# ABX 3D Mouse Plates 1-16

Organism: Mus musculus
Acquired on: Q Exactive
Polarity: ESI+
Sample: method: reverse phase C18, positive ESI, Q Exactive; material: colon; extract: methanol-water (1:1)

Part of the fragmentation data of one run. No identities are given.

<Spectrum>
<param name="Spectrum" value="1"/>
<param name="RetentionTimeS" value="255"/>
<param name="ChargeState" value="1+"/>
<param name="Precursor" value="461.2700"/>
<m_z>126.0222 227.1435 319.2424 337.2530 389.2517 390.2542 461.2730</m_z>
<intensity>10 4 5 7 100 9 87</intensity>
</Spectrum>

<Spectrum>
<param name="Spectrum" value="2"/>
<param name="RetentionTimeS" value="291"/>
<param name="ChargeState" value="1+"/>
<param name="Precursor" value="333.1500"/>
<m_z>72.9372 79.0546 90.9481 189.0357 201.0372 203.0525 215.0520 241.0666 255.0865 281.0982 283.1151 285.1324 329.1205 331.1364 333.1507</m_z>
<intensity>4 6 7 7 8 5 5 5 4 18 39 9 8 66 100</intensity>
</Spectrum>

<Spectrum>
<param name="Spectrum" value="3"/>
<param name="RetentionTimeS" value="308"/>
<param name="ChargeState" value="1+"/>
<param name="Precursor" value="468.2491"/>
<m_z>50.9656 83.9396 86.0967 127.9807 132.9575 153.1505 164.0710 180.1028 285.1590 343.1663 344.1736 468.2513</m_z>
<intensity>4 4 7 5 5 4 44 28 9 96 100 11</intensity>
</Spectrum>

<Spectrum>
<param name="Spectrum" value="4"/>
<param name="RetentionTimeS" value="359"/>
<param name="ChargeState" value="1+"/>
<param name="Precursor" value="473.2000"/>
<m_z>101.0066 136.9314 140.1255 154.9418 172.9527 190.9634 210.9678 228.9788 241.1337 319.1949 337.2066 455.1879 473.2004</m_z>
<intensity>4 5 5 21 36 5 23 28 5 21 33 39 100</intensity>
</Spectrum>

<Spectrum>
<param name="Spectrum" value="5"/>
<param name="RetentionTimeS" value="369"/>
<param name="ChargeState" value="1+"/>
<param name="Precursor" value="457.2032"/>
<m_z>62.0607 95.0857 136.9312 154.9419 172.9526 190.9630 210.9691 228.9790 313.2740 314.2785 315.2804 439.1935 440.1963 457.2036</m_z>
<intensity>5 5 13 46 99 33 15 13 12 10 25 48 9 100</intensity>
</Spectrum>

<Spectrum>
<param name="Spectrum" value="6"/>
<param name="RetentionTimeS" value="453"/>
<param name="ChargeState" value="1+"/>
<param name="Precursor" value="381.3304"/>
<m_z>129.0480 145.0432 363.3213 381.3305</m_z>
<intensity>17 22 5 100</intensity>
</Spectrum>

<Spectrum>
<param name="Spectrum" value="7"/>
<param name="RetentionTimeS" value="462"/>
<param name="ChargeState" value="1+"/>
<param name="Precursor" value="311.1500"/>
<m_z>116.9849 131.0001 140.9844 143.0004 145.0162 153.0209 157.0161 161.0967 167.0368 169.0158 170.9955 171.0317 174.9901 181.0524 185.0110 189.0060 195.0692 199.0270 203.0216 213.0431 217.0366 309.1364</m_z>
<intensity>7 31 5 24 6 5 8 6 8 6 18 7 50 24 34 100 6 21 37 6 5 6</intensity>
</Spectrum>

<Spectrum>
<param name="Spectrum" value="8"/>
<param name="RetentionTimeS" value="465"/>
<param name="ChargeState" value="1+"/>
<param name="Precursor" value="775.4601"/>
<m_z>54.0655 168.9572 184.0741 186.9682 204.9786 212.9840 224.9835 242.9940 287.3375 346.0458 367.1974 415.1902 433.2034 447.2203 451.2109 465.2251</m_z>
<intensity>4 13 11 100 28 7 24 23 7 5 6 8 22 61 8 6</intensity>
</Spectrum>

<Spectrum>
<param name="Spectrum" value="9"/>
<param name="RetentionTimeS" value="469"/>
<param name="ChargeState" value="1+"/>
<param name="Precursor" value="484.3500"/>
<m_z>321.2771 322.2836 484.3530</m_z>
<intensity>60 3 100</intensity>
</Spectrum>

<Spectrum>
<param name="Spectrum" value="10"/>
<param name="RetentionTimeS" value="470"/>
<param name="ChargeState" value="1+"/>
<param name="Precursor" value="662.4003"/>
<m_z>55.9350 59.0496 65.0885 72.9375 73.9454 90.9480 93.0487 165.9716 179.0154 183.9814 222.0338 239.0366 358.1585 359.1680</m_z>
<intensity>26 7 5 10 6 7 6 25 8 10 8 14 44 100</intensity>
</Spectrum>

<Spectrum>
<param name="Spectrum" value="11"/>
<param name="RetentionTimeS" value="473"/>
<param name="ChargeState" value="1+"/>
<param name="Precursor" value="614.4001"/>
<m_z>55.9349 72.9375 90.9477 165.9713 238.0645 255.0666 275.0743 277.0878 278.0956 289.0872 291.1054 295.0995 332.1429 334.1593 335.1634</m_z>
<intensity>9 8 11 6 6 6 15 13 16 6 8 8 20 100 10</intensity>
</Spectrum>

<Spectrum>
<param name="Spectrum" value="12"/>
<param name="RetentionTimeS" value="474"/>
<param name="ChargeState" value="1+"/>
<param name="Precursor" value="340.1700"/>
<m_z>132.9959 142.9800 144.9960 156.9962 159.0116 169.0319 171.0114 172.9908 176.9856 183.0477 185.0270 187.0062 191.0012 192.0036 192.9983 201.0220 203.0015 205.0167 227.0378 228.0412 241.0531 340.1660</m_z>
<intensity>16 10 13 11 16 13 14 19 42 13 12 26 100 13 11 13 13 29 30 10 19 12</intensity>
</Spectrum>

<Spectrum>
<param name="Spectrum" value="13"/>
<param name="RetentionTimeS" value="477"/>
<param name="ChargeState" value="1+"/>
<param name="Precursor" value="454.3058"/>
<m_z>53.8952 62.9822 69.9819 74.9589 90.0502 92.0437 124.9374 156.9642 158.0341 165.0911 196.9938 319.2289 319.2612 385.0077 421.2113 422.2126 454.3044</m_z>
<intensity>1 20 1 1 2 2 8 13 13 2 2 2 15 2 14 8 100</intensity>
</Spectrum>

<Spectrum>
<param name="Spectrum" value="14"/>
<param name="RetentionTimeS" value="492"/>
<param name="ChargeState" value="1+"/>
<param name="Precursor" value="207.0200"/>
<m_z>115.9643 116.9722 133.9749 165.1141 165.9913 184.0019</m_z>
<intensity>100 5 33 4 5 11</intensity>
</Spectrum>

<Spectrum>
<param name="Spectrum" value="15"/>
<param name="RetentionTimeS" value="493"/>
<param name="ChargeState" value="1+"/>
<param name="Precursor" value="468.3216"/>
<m_z>62.9822 172.0499 173.0576 212.1373 213.0888 319.2612 397.9169 468.3214</m_z>
<intensity>1 8 1 1 2 17 1 100</intensity>
</Spectrum>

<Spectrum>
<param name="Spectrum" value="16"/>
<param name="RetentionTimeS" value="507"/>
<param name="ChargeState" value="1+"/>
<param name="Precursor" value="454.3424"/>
<m_z>62.9822 172.0499 174.0658 200.8636 213.0895 213.8361 240.1882 305.2815 454.3426</m_z>
<intensity>1 15 1 1 3 1 1 9 100</intensity>
</Spectrum>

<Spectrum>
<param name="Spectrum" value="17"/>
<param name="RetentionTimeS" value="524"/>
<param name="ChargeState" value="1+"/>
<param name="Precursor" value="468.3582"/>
<m_z>55.9835 64.0799 131.0231 147.1618 184.0744 186.0658 191.9000 305.2820 411.1602 468.3584</m_z>
<intensity>1 1 1 1 2 13 1 12 1 100</intensity>
</Spectrum>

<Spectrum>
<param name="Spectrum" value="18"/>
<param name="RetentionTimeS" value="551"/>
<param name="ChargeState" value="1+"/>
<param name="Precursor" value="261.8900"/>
<m_z>59.0498 73.0414</m_z>
<intensity>100 43</intensity>
</Spectrum>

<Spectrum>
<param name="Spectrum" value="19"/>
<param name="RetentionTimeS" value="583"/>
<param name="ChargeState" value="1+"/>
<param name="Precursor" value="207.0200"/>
<m_z>115.9644 133.9750 184.0022</m_z>
<intensity>100 34 11</intensity>
</Spectrum>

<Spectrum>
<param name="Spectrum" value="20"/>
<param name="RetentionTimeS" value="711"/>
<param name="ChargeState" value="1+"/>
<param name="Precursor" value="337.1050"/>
<m_z>90.8585 161.1514 204.8897 211.0917 218.8690 272.8654 290.8766 308.9000 309.9019 337.1053</m_z>
<intensity>3 4 5 4 20 4 5 24 4 100</intensity>
</Spectrum>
